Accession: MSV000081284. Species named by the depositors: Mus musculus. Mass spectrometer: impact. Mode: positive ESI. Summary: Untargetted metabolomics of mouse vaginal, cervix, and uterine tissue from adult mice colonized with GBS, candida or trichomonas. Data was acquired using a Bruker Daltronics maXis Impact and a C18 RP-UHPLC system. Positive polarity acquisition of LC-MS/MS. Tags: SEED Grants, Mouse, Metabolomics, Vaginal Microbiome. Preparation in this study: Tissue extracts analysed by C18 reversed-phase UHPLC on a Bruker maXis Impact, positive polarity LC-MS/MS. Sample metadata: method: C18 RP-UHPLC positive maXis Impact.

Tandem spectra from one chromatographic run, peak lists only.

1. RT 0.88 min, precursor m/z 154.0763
56.966 (23), 82.979 (14), 84.996 (34), 91.024 (24), 98.976 (18), 100.029 (38), 100.991 (100), 103.007 (91), 105.041 (15), 114.044 (16), 116.987 (11), 119.002 (82), 121.019 (73), 134.997 (7), 137.013 (51), 139.029 (33), 145.017 (22), 147.034 (19)

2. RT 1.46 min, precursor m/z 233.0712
84.958 (31), 158.928 (64), 176.941 (57), 194.948 (43), 198.933 (86), 212.921 (67), 216.935 (100), 221.924 (42), 230.928 (60)

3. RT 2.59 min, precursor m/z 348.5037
269.922 (63), 297.493 (100), 299.901 (36)

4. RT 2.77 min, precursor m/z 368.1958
58.960 (1), 138.093 (1), 176.108 (10), 193.947 (2), 283.142 (6), 284.147 (2), 297.895 (2), 310.919 (2), 329.881 (1), 366.182 (2), 368.196 (100)

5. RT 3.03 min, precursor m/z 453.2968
102.091 (35), 152.108 (20), 239.054 (9), 239.090 (100), 240.087 (12), 302.188 (8), 341.240 (10), 350.881 (7), 368.888 (8), 370.214 (8), 370.883 (9), 388.897 (6), 396.852 (6), 414.867 (10), 433.286 (9), 451.213 (12), 453.296 (19)

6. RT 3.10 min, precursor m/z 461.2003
285.129 (1), 459.184 (22), 461.200 (100)

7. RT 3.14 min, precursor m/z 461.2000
102.093 (2), 199.054 (1), 368.887 (1), 458.327 (2), 459.183 (25), 461.199 (100)

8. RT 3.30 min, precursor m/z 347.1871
86.062 (4), 98.060 (4), 124.076 (8), 209.070 (4), 245.118 (4), 258.134 (6), 262.139 (12), 305.161 (9), 313.667 (5), 347.188 (100)

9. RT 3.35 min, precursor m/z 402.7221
189.088 (3), 265.142 (3), 305.158 (4), 317.666 (4), 318.173 (5), 360.192 (11), 360.699 (11), 402.723 (100)

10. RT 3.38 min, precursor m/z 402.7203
189.086 (4), 257.125 (4), 304.673 (4), 360.193 (18), 360.696 (7), 402.723 (100)

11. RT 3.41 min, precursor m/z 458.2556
136.079 (5), 415.734 (8), 416.228 (6), 458.257 (100)

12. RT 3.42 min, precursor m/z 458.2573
150.090 (5), 350.858 (4), 368.877 (5), 373.208 (4), 380.870 (4), 415.727 (15), 416.227 (7), 458.254 (100)

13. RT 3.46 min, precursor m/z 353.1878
247.936 (26), 255.121 (20), 264.126 (34), 268.134 (100), 277.144 (37), 311.165 (79), 312.165 (24), 319.667 (18), 321.891 (18), 329.894 (21)

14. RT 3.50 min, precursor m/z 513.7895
471.261 (6), 471.763 (8), 472.267 (4), 513.790 (100)

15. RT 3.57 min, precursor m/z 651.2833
462.207 (2), 475.211 (2), 622.029 (3), 649.269 (25), 651.283 (100)

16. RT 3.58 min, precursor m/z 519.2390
102.091 (3), 392.212 (4), 392.716 (4), 434.728 (4), 435.236 (4), 477.262 (25), 477.770 (20), 478.265 (9), 516.288 (3), 516.798 (4), 517.225 (36), 517.302 (9), 519.241 (100)

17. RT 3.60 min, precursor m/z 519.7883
292.904 (10), 337.109 (10), 387.849 (9), 415.832 (9), 434.740 (21), 477.263 (100), 477.766 (49), 478.265 (25), 517.224 (49), 517.299 (13), 518.224 (12), 519.791 (77)

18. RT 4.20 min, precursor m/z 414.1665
155.070 (12), 265.061 (9), 292.909 (8), 310.916 (20), 311.916 (8), 328.928 (10), 332.859 (9), 334.867 (9), 350.877 (10), 352.875 (30), 368.886 (39), 369.886 (8), 370.884 (100), 371.882 (23), 372.881 (13), 386.889 (15), 388.894 (21), 412.256 (11)

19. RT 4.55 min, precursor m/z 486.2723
135.064 (3), 246.133 (4), 292.899 (3), 350.875 (3), 368.889 (12), 386.897 (3), 396.852 (3), 410.846 (3), 428.852 (16), 429.851 (4), 430.847 (3), 446.868 (11), 464.874 (5), 486.275 (100)

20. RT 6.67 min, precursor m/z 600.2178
145.101 (9), 230.153 (5), 283.264 (100), 284.268 (19), 295.199 (6), 313.207 (7), 331.217 (21), 332.220 (5), 396.277 (12), 476.240 (46), 477.241 (8), 494.247 (24), 495.256 (6), 504.296 (15), 598.401 (5), 600.221 (10)

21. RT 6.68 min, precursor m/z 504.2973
102.094 (8), 283.265 (100), 284.267 (23), 380.318 (9), 504.300 (24)

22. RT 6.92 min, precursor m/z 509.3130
283.268 (5), 507.305 (21), 509.314 (100)

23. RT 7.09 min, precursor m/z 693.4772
184.074 (4), 311.296 (2), 693.476 (100)

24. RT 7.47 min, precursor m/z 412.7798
86.098 (21), 125.002 (17), 163.017 (19), 181.027 (6), 184.077 (19), 319.196 (29), 320.201 (6), 337.206 (100), 338.206 (22), 339.227 (22), 341.238 (6), 345.212 (9), 355.220 (19), 359.244 (20), 363.221 (7), 368.882 (8), 370.883 (7), 410.247 (10)

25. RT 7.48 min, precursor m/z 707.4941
184.073 (32), 185.076 (5), 312.297 (4), 628.246 (4), 707.492 (100)

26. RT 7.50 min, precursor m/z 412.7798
86.096 (13), 125.000 (23), 163.016 (24), 198.970 (5), 216.978 (5), 319.196 (19), 331.214 (6), 337.207 (100), 338.208 (25), 339.222 (16), 341.238 (8), 345.211 (7), 355.220 (12), 356.214 (6), 357.235 (6), 363.220 (6), 364.221 (6), 410.245 (8)

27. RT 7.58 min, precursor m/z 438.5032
367.194 (9), 438.504 (100)

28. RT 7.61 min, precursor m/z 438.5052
367.197 (12), 438.505 (100)

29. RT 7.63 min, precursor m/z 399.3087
86.097 (8), 124.998 (7), 163.016 (10), 181.028 (6), 184.074 (7), 311.295 (5), 313.205 (4), 319.197 (8), 331.218 (10), 337.207 (29), 338.209 (12), 339.224 (18), 340.225 (6), 357.235 (7), 399.309 (100)

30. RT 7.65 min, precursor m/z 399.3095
86.096 (4), 163.015 (8), 180.957 (3), 184.079 (5), 216.980 (3), 311.295 (10), 319.194 (6), 329.203 (3), 331.218 (9), 337.207 (31), 338.210 (4), 339.220 (13), 355.217 (6), 357.230 (8), 358.239 (4), 399.308 (100)
